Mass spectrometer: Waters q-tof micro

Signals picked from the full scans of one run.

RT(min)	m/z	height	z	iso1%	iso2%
9.61	857.750	1.6e3	1	63	-
9.62	1061.025	2.4e3	1	103	-
9.63	1158.041	1.6e3	-	-	-
9.64	301.141	2.2e3	-	-	-
9.64	1179.096	1.6e3	1	63	-
9.65	1153.086	3.5e3	1	102	58
9.65	1147.995	4.9e3	1	81	36
9.65	1174.014	1.5e3	-	-	-
9.66	1132.022	5.7e3	1	80	-
9.68	1106.010	8.5e3	1	88	36
9.68	1121.986	7.2e3	1	76	34
9.68	1142.077	2.5e3	1	88	40
9.69	1095.971	4.5e3	-	-	-
9.69	1079.996	5.6e3	1	67	26
9.70	1096.971	3.2e3	1	66	23
9.70	430.919	1.5e3	-	-	-
9.71	1122.996	1.6e3	-	-	-
9.72	664.457	3.0e3	-	-	-
9.72	1049.014	1.6e3	-	-	-
9.73	1116.073	2.0e3	-	-	-
9.74	722.511	2.2e3	1	23	-
9.74	1102.032	1.5e3	1	50	-
9.75	1115.068	1.9e3	-	-	-
9.75	942.896	1.6e3	-	-	-
9.75	911.799	2.2e3	-	-	-
9.75	968.928	1.4e3	-	-	-
9.75	916.885	2.7e3	1	64	23
9.75	1059.043	2.4e3	1	87	34
9.75	895.828	2.1e3	1	78	-
9.75	943.907	1.6e3	-	-	-
9.76	890.870	7.3e3	1	59	-
9.77	864.855	9.1e3	1	68	20
9.78	885.784	4.3e3	1	56	19
9.78	869.809	3.3e3	1	53	-
9.78	1037.983	1.8e3	-	-	-
9.78	1033.028	3.4e3	1	93	-
9.78	722.501	1.5e3	-	-	-
9.78	1181.119	1.5e3	1	86	-
9.79	664.456	2.2e3	-	-	-
9.79	1160.046	1.9e3	-	-	-
9.79	1176.030	1.7e3	-	-	-
9.79	1155.101	5.6e3	1	84	40
9.79	1160.063	2.1e3	1	105	45
9.80	1151.019	2.6e3	-	-	-
9.81	1129.085	8.7e3	1	93	38
9.81	1134.041	4.3e3	1	75	43
9.81	1150.013	3.4e3	-	-	-
9.81	722.510	2.0e3	-	-	-
9.82	1124.000	2.2e3	1	86	20
9.82	1103.072	6.5e3	1	79	29
9.82	1108.031	2.8e3	1	83	-
9.82	1109.024	1.7e3	-	-	-
9.86	664.461	2.3e3	-	-	-
9.88	1087.067	1.5e3	-	-	-
9.89	301.143	1.9e3	-	-	-
9.90	918.901	2.0e3	1	83	29
9.90	430.914	1.8e3	-	-	-
9.91	1061.054	3.1e3	1	76	33
9.91	1066.007	1.8e3	-	-	-
9.92	897.837	2.1e3	1	49	-
9.93	892.884	6.6e3	1	67	22
9.93	1157.116	3.2e3	1	62	-
9.93	913.811	2.7e3	1	65	35
9.94	914.830	1.4e3	-	-	-
9.94	1162.068	1.7e3	1	67	-
9.94	1131.096	1.7e3	1	62	-
9.94	301.137	1.6e3	-	-	-
